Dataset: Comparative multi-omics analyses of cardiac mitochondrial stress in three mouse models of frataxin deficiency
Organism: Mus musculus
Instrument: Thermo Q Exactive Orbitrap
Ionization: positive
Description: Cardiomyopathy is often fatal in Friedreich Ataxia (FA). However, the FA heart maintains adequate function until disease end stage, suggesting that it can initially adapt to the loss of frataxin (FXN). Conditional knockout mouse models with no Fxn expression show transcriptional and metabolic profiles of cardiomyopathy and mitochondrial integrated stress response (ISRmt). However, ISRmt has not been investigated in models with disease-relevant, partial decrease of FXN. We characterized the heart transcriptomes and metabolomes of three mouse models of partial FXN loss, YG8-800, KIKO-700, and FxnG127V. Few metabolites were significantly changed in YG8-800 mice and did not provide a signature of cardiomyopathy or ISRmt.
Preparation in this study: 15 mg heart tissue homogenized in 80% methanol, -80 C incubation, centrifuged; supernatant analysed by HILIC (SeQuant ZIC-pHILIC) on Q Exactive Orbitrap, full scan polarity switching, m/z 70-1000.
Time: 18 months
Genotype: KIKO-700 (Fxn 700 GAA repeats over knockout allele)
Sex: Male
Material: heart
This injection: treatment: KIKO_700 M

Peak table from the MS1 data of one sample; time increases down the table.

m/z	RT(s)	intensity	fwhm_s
170.097	364	5.4e4	33
303.228	364	5.4e4	8
174.076	364	5.0e4	37
188.035	364	4.3e4	9
113.035	364	4.1e4	18
447.029	364	3.8e4	13
226.083	364	3.5e4	13
190.050	364	3.4e4	61
537.167	364	3.0e4	15
571.137	364	3.0e4	9
384.072	365	2.1e5	17
180.099	365	1.7e5	11
327.067	365	1.3e5	17
146.112	365	7.3e4	14
568.120	365	5.5e4	10
387.046	365	5.3e4	18
199.108	365	4.7e4	17
771.162	365	4.4e4	10
390.076	365	4.3e4	17
374.019	365	4.2e4	19
181.047	365	3.8e4	18
267.059	365	3.8e4	9
240.066	365	3.7e4	27
585.052	365	3.4e4	10
70.064	365	3.3e4	22
163.050	365	3.2e4	39
177.088	365	3.2e4	18
832.239	365	2.8e4	8
343.045	367	8.3e4	17
316.187	367	6.3e4	22
587.114	367	5.0e4	6
148.122	367	4.5e4	14
425.048	367	4.0e4	10
248.064	367	3.5e4	9
431.052	367	3.4e4	14
172.116	367	3.1e4	14
189.124	367	3.0e4	15
563.070	367	2.8e4	10
148.061	367	2.8e4	24
325.017	368	1.4e5	17
446.286	368	9.3e4	11
327.015	368	5.5e4	14
150.091	368	5.3e4	15
242.152	368	5.1e4	19
171.138	368	3.7e4	39
122.547	369	1.3e5	8
386.265	369	1.0e5	10
215.139	369	5.0e4	16
182.025	369	4.2e4	11
88.076	370	1.5e5	28
469.302	370	1.2e5	10
263.136	370	1.1e5	16
342.155	370	9.3e4	13
374.265	370	7.0e4	10
406.053	370	6.0e4	17
102.034	370	5.9e4	11
80.050	370	5.0e4	50
125.083	370	4.5e4	10
81.046	370	2.9e4	11
232.049	372	1.9e5	14
229.133	372	1.5e5	13
267.111	372	1.4e5	15
216.072	372	1.3e5	13
70.065	372	1.3e5	8
117.102	372	7.4e4	23
213.160	372	6.0e4	87
143.118	372	5.5e4	14
164.144	372	4.3e4	48
373.322	372	3.9e4	11
235.023	372	3.2e4	9
175.045	373	1.7e5	13
142.086	373	1.6e5	18
72.080	373	1.3e5	15
191.023	373	9.4e4	14
152.082	373	5.6e4	56
169.097	373	4.8e4	15
193.002	373	4.5e4	45
231.113	373	4.4e4	13
142.050	373	3.8e4	6
183.025	373	3.4e4	39
189.066	373	3.1e4	9
103.131	373	3.1e4	28
318.191	374	3.3e5	11
134.060	374	6.9e4	10
368.150	374	5.7e4	10
292.163	374	5.3e4	6
348.070	374	4.5e4	40
239.019	374	4.5e4	10
222.051	374	4.0e4	11
197.028	374	3.8e4	9
182.093	374	3.3e4	18
70.065	376	1.2e5	9
182.104	376	8.8e4	21
479.284	376	5.4e4	6
357.213	376	4.5e4	9
139.087	376	4.4e4	73
137.040	377	1.4e5	10
308.170	377	1.0e5	17
434.196	377	7.4e4	11
213.004	377	4.6e4	5
230.174	377	3.5e4	6
106.046	377	3.1e4	77
229.999	377	3.0e4	10
684.203	378	5.6e4	37
144.081	378	3.1e4	20
201.052	378	2.9e4	15
138.043	379	3.5e5	8
209.102	379	3.5e4	13
153.139	379	3.4e4	23
502.222	379	3.1e4	14
286.176	381	6.6e4	14
193.144	381	3.8e4	5
319.991	381	3.5e4	17
276.181	382	4.1e5	15
181.010	382	3.8e5	18
276.041	382	3.5e5	17
160.025	382	9.0e4	18
154.072	382	8.7e4	10
244.006	382	5.3e4	14
759.222	382	4.3e4	34
162.128	382	3.2e4	13
140.069	382	3.0e4	41
396.009	382	2.9e4	8
312.028	382	2.8e4	9
178.073	383	2.9e5	17
273.084	383	2.5e5	13
371.053	383	1.4e5	10
235.014	383	8.5e4	14
260.062	383	7.4e4	15
279.015	383	7.4e4	17
196.064	383	6.9e4	14
355.075	383	6.0e4	10
271.002	383	5.6e4	14
311.040	383	5.3e4	13
224.038	383	5.1e4	9
160.062	383	4.8e4	19
119.035	383	4.5e4	17
218.045	383	4.1e4	17
393.034	383	3.7e4	10
147.113	383	3.5e4	14
112.076	383	3.5e4	34
196.984	383	3.3e4	15
320.041	383	3.3e4	10
114.128	383	3.1e4	22
240.109	383	3.0e4	18
317.048	383	3.0e4	12
122.060	383	3.0e4	41
182.026	383	2.8e4	10
295.047	384	1.7e5	15
279.069	384	1.7e5	15
137.041	384	1.5e5	21
137.050	384	1.4e5	15
298.022	384	6.6e4	18
222.037	384	5.9e4	17
166.123	384	4.9e4	25
343.198	384	4.1e4	18
347.008	384	4.0e4	9
282.043	384	3.8e4	16
106.086	384	3.4e4	23
176.128	384	2.7e4	13
374.027	386	6.4e4	12
181.039	386	6.4e4	10
317.017	386	6.0e4	19
231.084	386	5.4e4	10
127.123	386	4.1e4	13
226.084	386	3.9e4	19
176.533	386	3.4e4	6
165.066	386	3.1e4	49
195.099	387	1.9e5	14
176.140	387	6.9e4	32
192.105	387	4.3e4	10
112.087	387	3.2e4	22
74.071	387	3.2e4	22
157.109	387	2.7e4	21
121.040	388	7.0e4	14
122.554	388	5.5e4	13
202.992	388	4.8e4	18
139.098	390	7.3e4	17
227.081	390	5.1e4	22
111.537	390	4.9e4	14
184.068	390	4.6e4	21
191.082	390	3.1e4	36
143.030	390	2.8e4	18
102.066	391	3.1e5	19
104.107	391	1.6e5	27
181.039	391	8.8e4	7
164.067	391	7.9e4	39
121.072	391	4.9e4	12
200.045	391	4.8e4	13
183.073	391	4.5e4	19
114.062	391	3.7e4	14
83.058	391	3.4e4	26
219.040	392	2.4e5	19
182.081	392	1.9e5	17
159.008	392	7.1e4	23
210.149	392	7.0e4	27
165.062	392	5.6e4	22
119.060	392	3.3e4	40
200.997	392	3.3e4	31
190.123	392	3.2e4	31
113.051	392	3.1e4	14
225.084	394	3.4e5	23
244.089	394	2.5e5	19
236.022	394	1.3e5	19
166.084	394	1.2e5	5
247.064	394	6.5e4	21
205.040	394	4.4e4	21
228.058	394	4.4e4	19
238.020	394	4.3e4	21
189.062	394	3.3e4	23
202.079	394	2.8e4	16
112.051	395	2.4e5	19
260.067	395	1.6e5	18
244.035	395	1.5e5	19
220.045	395	7.1e4	17
203.009	395	6.0e4	19
265.139	395	5.2e4	19
239.051	395	4.9e4	21
194.996	395	3.4e4	19
266.006	395	2.9e4	9
181.039	396	8.7e4	6
228.098	396	8.4e4	18
241.011	396	5.2e4	16
260.055	396	3.7e4	14
206.048	396	3.7e4	8
139.018	397	2.1e5	59
120.102	397	8.5e4	18
217.017	397	8.0e4	23
225.034	397	8.0e4	12
186.995	397	3.9e4	21
152.057	397	3.7e4	19
258.025	397	3.3e4	18
300.035	397	2.8e4	8
84.081	399	6.2e4	32
156.102	399	3.9e4	25
164.136	399	3.5e4	31
189.123	399	3.3e4	17
364.017	399	3.2e4	17
229.174	399	2.9e4	8
123.092	399	2.8e4	28
200.128	400	1.3e5	28
182.058	400	8.1e4	10
158.165	400	3.0e4	23
153.102	400	3.0e4	34
217.166	400	3.0e4	12
203.152	400	2.9e4	10
247.004	401	6.4e4	23
166.077	401	5.6e4	12
372.250	401	5.1e4	10
148.060	401	5.1e4	17
127.050	401	5.0e4	82
323.040	401	4.8e4	19
127.062	401	3.5e4	35
114.070	401	3.2e4	18
216.134	401	3.1e4	9
287.121	401	3.0e4	8
274.140	401	3.0e4	10
162.076	403	3.3e5	12
293.055	403	9.8e4	13
250.080	403	7.9e4	18
330.091	403	4.9e4	6
308.109	403	4.0e4	6
174.113	403	3.8e4	14
194.103	404	2.1e5	10
166.078	404	1.1e5	10
244.112	404	7.1e4	12
166.098	404	4.8e4	9
203.223	404	4.6e4	28
281.030	404	4.2e4	23
154.061	404	4.1e4	22
292.053	404	3.1e4	9
217.068	404	3.1e4	6
393.297	404	2.7e4	22
186.099	405	1.5e5	14
334.081	405	5.7e4	13
157.097	405	4.2e4	31
284.147	405	3.8e4	9
398.112	405	3.7e4	9
169.061	405	3.5e4	22
179.054	405	3.4e4	35
305.092	405	2.8e4	9
256.097	406	1.7e5	9
141.066	406	1.1e5	18
146.165	406	1.0e5	36
210.113	406	1.0e5	13
255.091	406	1.0e5	9
192.102	406	8.1e4	12
180.102	406	6.8e4	17
212.076	406	6.5e4	12
117.066	406	5.2e4	44
312.192	406	5.2e4	22
103.087	406	5.0e4	64
245.149	406	4.9e4	5
277.077	406	4.9e4	8
181.015	406	4.4e4	37
149.023	406	3.9e4	21
170.081	406	3.3e4	23
352.198	406	3.3e4	10
428.048	406	3.2e4	12
476.072	406	3.1e4	9
167.055	406	2.8e4	8
326.029	406	2.8e4	10
316.223	406	2.8e4	10
181.020	406	2.7e4	22
118.065	408	3.8e5	10
144.081	408	3.3e5	13
207.113	408	2.8e5	14
304.223	408	2.1e5	13
311.085	408	1.4e5	12
128.954	408	1.3e5	33
103.054	408	1.3e5	9
190.086	408	1.2e5	17
164.092	408	1.1e5	10
122.096	408	1.1e5	41
305.081	408	1.1e5	14
369.112	408	1.1e5	10
185.092	408	1.0e5	12
410.139	408	9.3e4	11
328.223	408	8.0e4	14
190.108	408	7.7e4	14
185.065	408	7.1e4	9
226.048	408	6.4e4	26
352.062	408	5.5e4	13
239.019	408	4.7e4	13
245.060	408	4.7e4	10
518.214	408	4.6e4	8
134.129	408	4.6e4	10
214.091	408	4.5e4	36
578.155	408	4.2e4	8
240.066	408	4.1e4	17
263.032	408	4.1e4	18
416.143	408	3.9e4	10
139.087	408	3.9e4	9
394.161	408	3.8e4	8
413.156	408	3.5e4	6
203.103	408	3.1e4	5
227.070	408	3.0e4	13
480.116	408	3.0e4	8
146.981	408	2.8e4	17
285.052	408	2.7e4	6
172.097	408	2.7e4	28
289.103	409	2.0e5	13
116.107	409	1.8e5	30
327.063	409	1.4e5	13
391.094	409	1.3e5	11
149.060	409	9.6e4	15
85.028	409	8.6e4	5
77.079	409	5.6e4	11
242.053	409	4.8e4	30
251.077	409	4.2e4	9
534.191	409	4.1e4	6
397.111	409	3.8e4	10
432.121	409	3.7e4	9
148.076	409	3.6e4	12
297.991	409	3.6e4	27
760.220	409	3.2e4	30
304.008	409	2.9e4	17
264.054	410	2.0e5	14
286.036	410	1.8e5	13
286.086	410	1.3e5	13
368.039	410	9.5e4	13
270.059	410	8.0e4	10
131.049	410	7.6e4	13
167.084	410	7.3e4	12
179.995	410	4.5e4	18
259.190	410	3.5e4	27
223.052	410	3.2e4	23
403.049	410	2.9e4	9
832.240	410	2.9e4	28
152.071	412	1.1e5	19
262.982	412	9.4e4	21
339.018	412	6.6e4	26
347.218	412	6.6e4	6
180.978	412	5.4e4	21
98.058	412	5.1e4	15
109.076	412	4.7e4	11
290.207	412	4.3e4	6
379.994	412	3.8e4	4
206.028	413	1.1e5	28
330.037	413	9.1e4	13
100.112	413	7.1e4	36
164.071	413	5.4e4	43
178.123	414	2.1e5	44
204.157	414	1.4e5	10
84.057	414	9.6e4	45
161.071	414	6.1e4	36
279.191	415	3.4e5	8
204.833	417	1.3e5	14
167.032	418	2.8e5	14
429.221	418	2.0e5	10
444.270	418	1.3e5	14
126.055	419	2.4e5	28
242.079	419	2.1e5	15
277.101	419	2.1e5	15
334.055	419	1.3e5	10
632.336	419	1.2e5	7
302.091	419	1.0e5	7
208.057	419	1.0e5	9
199.002	419	9.6e4	38
122.547	419	8.8e4	7
